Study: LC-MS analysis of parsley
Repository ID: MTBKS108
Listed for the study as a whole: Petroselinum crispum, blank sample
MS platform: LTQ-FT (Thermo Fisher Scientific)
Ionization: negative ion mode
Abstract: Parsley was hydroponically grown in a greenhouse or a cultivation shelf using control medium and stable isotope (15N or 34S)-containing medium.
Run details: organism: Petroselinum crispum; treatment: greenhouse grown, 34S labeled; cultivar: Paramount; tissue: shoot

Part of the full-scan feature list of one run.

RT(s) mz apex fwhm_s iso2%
2028 569.2105 1.7e4 18 -
2028 845.3235 1.6e4 12 -
2028 947.3655 1.6e4 12 -
2028 917.3489 1.5e4 15 -
2030 367.1611 1.2e5 16 -
2030 413.1665 8.2e4 16 -
2030 465.1615 7.6e4 23 -
2030 419.1559 5.2e4 23 -
2030 539.1985 5.2e4 24 -
2030 501.1713 4.3e4 17 -
2030 500.1412 3.2e4 19 -
2030 599.1985 2.8e4 33 -
2030 725.2133 2.2e4 37 -
2030 801.3019 1.8e4 19 -
2030 507.2061 1.7e4 15 -
2030 499.2027 1.4e4 18 -
2030 541.2129 1.2e4 42 -
2030 347.1717 1.1e4 55 -
2030 547.1826 1.1e4 27 -
2030 664.2815 1.0e4 12 -
2033 491.1423 2.8e4 15 -
2033 493.1918 2.1e4 34 -
2033 679.2082 1.3e4 35 -
2036 377.1455 1.3e5 21 -
2036 784.1489 6.1e4 34 9
2036 483.1733 2.4e4 17 -
2036 673.2929 1.7e4 15 -
2036 421.1720 1.6e4 28 -
2036 667.2457 1.6e4 16 -
2036 497.1945 1.1e4 41 -
2041 394.1802 3.5e4 22 -
2041 489.1603 3.2e4 15 -
2041 727.3016 3.0e4 16 -
2041 532.2393 1.1e4 25 -
2045 595.2608 8.2e4 19 -
2045 487.1458 7.0e4 22 -
2045 549.2546 2.9e4 19 -
2045 435.1498 1.7e4 22 -
2045 389.1455 1.6e4 26 -
2045 601.2133 1.1e4 76 -
2049 481.2275 4.9e4 21 -
2049 495.2076 3.9e4 18 -
2049 535.2074 3.3e4 12 -
2049 447.1875 3.3e4 19 -
2049 649.2373 2.6e4 15 -
2049 647.2206 2.6e4 22 -
2049 919.3046 2.4e4 18 -
2049 489.2237 2.3e4 19 -
2049 669.2622 2.2e4 15 -
2049 551.1992 2.1e4 19 -
2049 457.1349 2.1e4 22 -
2049 957.3814 2.1e4 17 -
2049 616.2250 2.0e4 15 -
2049 487.2388 1.7e4 15 -
2049 503.1430 1.4e4 32 -
2052 881.3300 4.6e4 21 16
2052 739.2665 4.3e4 14 23
2052 781.2738 2.0e4 14 -
2052 959.3967 1.9e4 21 -
2056 621.2407 5.7e4 16 -
2056 467.1325 5.1e4 20 28
2056 494.1519 4.7e4 20 -
2056 673.2931 2.9e4 16 -
2056 853.3394 2.5e4 16 -
2056 627.2892 2.3e4 13 -
2056 753.2799 2.0e4 19 -
2056 191.0563 1.8e4 35 -
2056 545.1502 1.4e4 27 -
2056 515.2329 1.3e4 19 -
2056 321.1202 1.1e4 23 -
2056 519.1700 1.1e4 35 -
2056 531.0832 1.1e4 20 -
2059 855.3129 9.3e4 16 12
2059 369.1768 8.8e4 19 -
2059 323.1712 5.7e4 19 -
2059 619.1840 3.7e4 23 -
2059 447.1149 3.4e4 34 -
2059 529.1323 3.3e4 20 -
2059 793.3157 2.5e4 16 -
2059 513.2187 2.2e4 19 -
2059 581.2460 2.0e4 19 -
2059 951.2944 1.9e4 16 -
2059 467.2099 1.9e4 13 -
2059 879.2693 1.8e4 16 -
2059 561.1204 1.6e4 17 -
2059 607.1813 1.5e4 23 -
2059 947.2782 1.3e4 16 -
2059 823.3150 1.2e4 19 -
2059 530.0710 1.0e4 24 -
2059 954.3488 1.0e4 13 -
2062 299.1138 7.4e4 23 -
2062 579.1557 5.2e4 54 11
2062 747.2356 4.8e4 16 -
2062 361.1504 2.6e4 34 -
2062 809.3110 2.1e4 32 -
2062 375.1657 1.9e4 19 -
2062 745.2562 1.7e4 23 -
2062 563.2335 1.7e4 19 -
2062 877.2950 1.5e4 19 -
2062 955.3713 1.4e4 27 -
2065 345.1193 1.3e5 19 -
2065 541.2479 5.7e4 13 -
2065 591.1932 4.3e4 20 -
2065 511.2044 1.7e4 23 -
2065 607.2616 1.5e4 34 -
2065 439.1592 1.0e4 31 -
2068 625.2717 2.1e4 17 -
2068 423.1879 1.5e4 33 -
2068 403.1247 1.4e4 23 -
2068 587.1254 1.3e4 17 -
2068 307.0772 1.3e4 24 -
2068 357.1191 1.2e4 28 -
2068 635.2490 1.2e4 14 -
2072 521.1867 7.4e4 24 -
2072 481.1353 3.8e4 27 -
2072 417.1045 2.3e4 32 -
2072 349.1503 2.2e4 18 -
2072 401.1458 1.5e4 24 -
2072 313.0929 1.3e4 27 -
2072 309.1177 1.2e4 24 -
2076 429.1797 1.3e5 18 -
2076 577.1774 1.2e5 18 -
2076 771.1977 1.0e5 15 -
2076 817.2030 8.6e4 15 -
2076 411.1693 6.2e4 18 -
2076 475.1841 5.2e4 14 -
2076 593.1517 4.1e4 18 -
2076 395.1562 2.0e4 21 -
2076 557.1879 1.8e4 21 -
2076 537.1844 1.4e4 25 -
2079 395.1927 4.4e4 19 -
2079 541.2149 2.7e4 15 -
2079 605.1729 1.4e4 25 -
2083 425.1667 1.2e5 19 -
2083 323.1348 5.9e4 19 -
2083 373.1141 2.8e4 31 -
2083 565.1764 2.4e4 22 -
2083 841.2537 1.7e4 19 -
2083 349.1869 1.3e4 15 -
2086 829.3348 1.2e5 19 13
2086 765.2438 9.5e4 19 -
2086 385.0976 5.1e4 23 -
2086 363.1665 4.9e4 23 -
2086 657.2089 4.5e4 15 -
2086 487.1460 4.5e4 31 -
2086 881.2937 4.4e4 15 -
2086 383.1020 4.1e4 23 -
2086 887.2624 3.1e4 24 -
2086 583.2580 3.0e4 19 -
2086 835.2717 2.5e4 15 -
2086 387.1303 2.1e4 26 -
2086 957.3870 2.1e4 19 -
2086 509.1871 2.0e4 22 -
2086 431.1197 2.0e4 19 -
2090 659.2036 9.1e4 19 -
2090 837.2670 6.9e4 19 -
2090 507.2083 6.2e4 19 -
2090 209.0294 4.5e4 28 -
2090 451.1813 4.3e4 19 -
2090 937.3091 2.9e4 15 -
2090 207.0335 2.8e4 28 -
2090 497.1891 2.1e4 23 -
2090 459.1501 1.9e4 15 -
2090 359.1346 1.8e4 19 -
2090 629.2290 1.7e4 19 -
2090 461.1311 1.3e4 23 -
2090 549.1479 1.1e4 17 -
2090 930.3762 1.1e4 15 -
2094 343.1036 4.8e4 31 -
2094 667.1706 3.6e4 17 -
2094 489.1614 2.5e4 24 -
2094 335.1350 2.2e4 20 -
2094 535.2006 1.7e4 20 -
2098 443.1927 1.0e5 20 -
2098 491.1188 4.6e4 20 -
2098 1223.3302 3.8e4 17 -
2098 495.2061 2.7e4 16 -
2098 973.3844 2.0e4 13 -
2098 465.1635 1.8e4 16 -
2103 833.2348 1.3e5 15 -
2103 889.3343 9.3e4 21 -
2103 859.3446 9.2e4 16 -
2103 655.1762 6.6e4 16 -
2103 414.1042 4.9e4 23 -
2103 781.2706 1.5e4 27 -
2103 645.2493 1.3e4 38 -
2107 791.3045 3.1e4 15 -
2107 827.2777 2.4e4 15 -
2107 865.2936 2.0e4 33 -
2107 357.1185 1.8e4 27 -
2110 1069.3025 1.0e5 25 -
2110 623.1630 9.3e4 24 -
2110 641.1732 6.3e4 24 -
2110 1087.3156 6.2e4 13 -
2110 929.2360 5.7e4 13 -
2110 469.1566 3.1e4 21 -
2110 913.2498 3.0e4 16 -
2110 607.1860 1.9e4 24 -
2110 220.0251 1.4e4 28 -
2114 565.2507 7.6e4 15 -
2114 435.1874 7.3e4 22 -
2114 543.1105 3.1e4 24 -
2114 807.2955 2.7e4 19 -
2114 891.0353 2.5e4 16 -
2114 437.2029 2.4e4 19 -
2114 445.0790 2.3e4 24 -
2114 323.1349 2.0e4 15 -
2114 955.3316 1.7e4 26 -
2114 178.2608 1.4e4 13 -
2114 809.2943 1.4e4 26 -
2114 334.8458 1.1e4 26 -
2114 513.1227 1.1e4 19 -
2114 445.0271 1.1e4 15 -
2116 851.3576 9.2e4 19 -
2116 907.3078 8.8e4 12 -
2116 927.3355 8.7e4 19 -
2116 949.3199 7.8e4 15 26
2116 721.2565 7.4e4 19 -
2116 451.2189 4.8e4 19 -
2116 391.1978 4.4e4 22 -
2116 823.2878 3.6e4 12 -
2116 769.2710 3.4e4 22 -
2116 1071.2858 3.3e4 15 -
2116 479.1801 3.2e4 12 -
2116 519.2450 2.6e4 12 -
2116 451.1235 1.5e4 34 -
2116 1089.3048 1.2e4 24 -
2116 792.2961 1.1e4 21 -
2119 519.1366 1.1e5 26 -
2119 475.1462 9.0e4 31 -
2119 395.1950 3.5e4 30 -
2119 887.2989 2.1e4 22 -
2119 521.1808 1.6e4 19 -
2119 349.1868 1.4e4 16 -
2122 797.3444 1.2e5 16 -
2122 741.3553 8.0e4 13 -
2122 801.2108 7.8e4 16 -
2122 849.3498 6.8e4 15 -
2122 461.1668 5.2e4 15 -
2122 685.2580 5.1e4 15 -
2122 235.1193 2.9e4 19 -
2122 507.1742 2.6e4 13 -
2122 347.1717 2.6e4 16 -
2122 775.2281 2.1e4 26 -
2122 969.3089 2.0e4 10 -
2125 735.2339 9.0e4 20 -
2125 867.3133 6.6e4 26 -
2125 679.2089 3.8e4 32 -
2125 871.3481 3.6e4 19 -
2125 697.2544 3.2e4 18 -
2125 939.3746 3.0e4 22 -
2125 829.3730 2.9e4 16 -
2125 677.2672 2.8e4 14 -
2125 789.2503 2.8e4 54 -
2125 561.1821 2.7e4 16 -
2125 549.1463 2.6e4 24 -
2125 311.0986 2.5e4 30 -
2125 747.2381 2.2e4 16 -
2125 853.3706 2.2e4 19 -
2125 900.3426 2.2e4 18 -
2125 485.1890 1.9e4 14 -
2125 921.3308 1.6e4 30 -
2129 577.2708 1.3e5 15 -
2129 703.2100 1.2e5 18 -
2129 329.0880 1.2e5 21 -
2129 663.2139 9.2e4 18 -
2129 345.1194 7.5e4 18 -
2129 493.2238 4.8e4 18 -
2129 779.3047 4.6e4 15 -
2129 571.1311 4.2e4 30 -
2129 505.1924 3.8e4 25 -
2129 391.1245 3.7e4 18 -
2129 689.2658 3.6e4 15 -
2129 463.1458 2.3e4 18 -
2129 767.2539 2.2e4 54 -
2129 363.1664 2.0e4 21 -
2129 639.1569 1.2e4 22 -
2129 693.2618 1.1e4 15 -
2129 403.1968 1.1e4 21 -
2133 615.1545 3.3e4 18 -
2133 573.1456 2.6e4 18 -
2133 597.1451 2.5e4 18 -
2133 521.1879 2.0e4 18 -
2133 423.1872 1.9e4 28 -
2133 238.0723 1.6e4 18 -
2133 669.2603 1.2e4 14 -
2133 481.1340 1.1e4 15 -
2133 453.1984 1.1e4 25 -
2137 295.1401 6.2e4 18 -
2137 527.2347 3.5e4 25 -
2137 535.2037 2.2e4 25 -
2137 429.1404 1.3e4 41 -
2137 447.1889 1.1e4 37 -
2140 725.2144 7.8e4 24 -
2140 581.2450 5.6e4 18 -
2140 307.1401 3.2e4 18 -
2140 903.2397 2.1e4 15 -
2140 232.0831 1.7e4 22 -
2140 411.1882 1.5e4 22 -
2140 351.1313 1.2e4 15 -
2140 457.1929 1.2e4 18 -
2144 979.2921 6.1e4 14 -
2144 1133.3007 5.3e4 21 -
2144 377.1456 4.1e4 24 -
2144 645.2428 4.0e4 14 -
2144 593.2090 3.4e4 17 -
2144 463.2180 3.3e4 14 -
2144 533.2445 2.7e4 14 -
2144 745.2153 2.7e4 17 -
2144 547.2014 2.1e4 17 -
2144 339.0717 1.6e4 18 -
2144 389.1454 1.5e4 28 -
2144 532.1670 1.3e4 14 -
2147 661.2345 2.5e4 14 -
2147 285.0978 2.2e4 19 -
2147 749.2439 1.6e4 23 -
2147 321.0922 1.5e4 17 -
2147 729.2258 1.4e4 19 -
2151 473.2060 1.2e5 14 -
2151 519.2110 6.0e4 16 -
2151 455.1957 5.5e4 14 -
2151 881.3298 3.7e4 19 -
2151 715.2444 2.9e4 16 -
2151 733.2571 2.5e4 19 -
2151 755.1406 1.2e4 22 -
2151 319.0978 1.0e4 22 -
2154 891.3190 8.3e4 12 17
2154 909.2245 5.6e4 16 -
2154 641.1715 4.6e4 21 -
2154 805.3171 4.3e4 12 -
2154 341.0877 4.1e4 24 -
2154 797.3464 4.0e4 23 -
2154 615.2503 2.3e4 15 -
2154 671.1822 1.8e4 17 -
2154 425.2029 1.6e4 16 -
2154 241.0718 1.4e4 26 -
2154 495.2042 1.3e4 28 -
2157 647.2775 1.2e5 14 -
2157 867.2796 2.9e4 17 -
2157 417.0205 2.0e4 29 -
2157 669.2515 1.9e4 22 -
2157 417.1890 1.7e4 19 -
2157 409.2562 1.7e4 32 -
2159 759.1983 6.4e4 20 -
2159 841.3171 2.7e4 22 -
2159 851.2777 2.7e4 16 -
2159 863.2365 1.9e4 29 -
2159 167.0475 1.1e4 16 -
2159 834.9565 1.0e4 16 -
2162 1253.3230 1.3e5 22 -
2162 665.2276 5.8e4 19 -
2162 913.3179 5.2e4 13 -
2162 941.3140 5.1e4 16 -
2162 817.2423 4.1e4 26 -
2162 735.2737 3.8e4 27 -
2162 465.1056 2.8e4 17 -
2165 853.2963 1.2e5 16 27
2165 761.2130 4.5e4 20 -
2165 1083.3427 3.5e4 16 -
2165 857.1946 3.0e4 16 -
2165 152.0116 2.8e4 26 -
2165 437.1664 2.3e4 13 -
2165 839.2159 2.1e4 16 -
2165 541.2113 1.9e4 38 -
2165 889.1349 1.8e4 22 -
2165 915.3185 1.2e4 23 -
2168 923.3068 9.4e4 17 -
2168 435.1876 4.4e4 15 -
2168 925.3187 4.1e4 15 -
2168 481.1934 3.9e4 20 -
2168 873.1639 3.7e4 23 -
2168 887.3411 3.7e4 16 -
2168 515.0777 1.7e4 26 -
2168 515.2346 1.5e4 12 -
2168 417.0029 1.4e4 26 -
2170 957.3079 1.3e5 12 -
2170 937.2503 3.9e4 17 -
2170 897.3241 3.5e4 23 -
2170 781.2345 2.8e4 12 -
2170 343.1038 2.1e4 12 -
2170 725.2496 2.0e4 12 -
2170 351.1662 1.7e4 36 -
2170 349.1509 1.6e4 17 -
2170 769.2693 1.1e4 26 -
2173 517.1494 1.4e5 22 -
2173 1013.2759 1.1e5 14 -
2173 979.2547 1.0e5 14 -
2173 473.1306 8.5e4 22 -
2173 655.1512 5.8e4 14 -
2173 563.1601 2.7e4 31 -
2173 849.2743 2.3e4 17 -
2173 405.0518 1.2e4 22 -
2177 465.1397 4.9e4 14 -
2177 511.1460 4.9e4 20 -
2177 579.1913 4.7e4 17 -
2177 771.1956 3.0e4 17 -
2177 407.0452 1.9e4 28 -
2177 433.1353 1.3e4 17 -
2182 519.1364 3.2e4 22 -
2182 431.1562 2.8e4 30 -
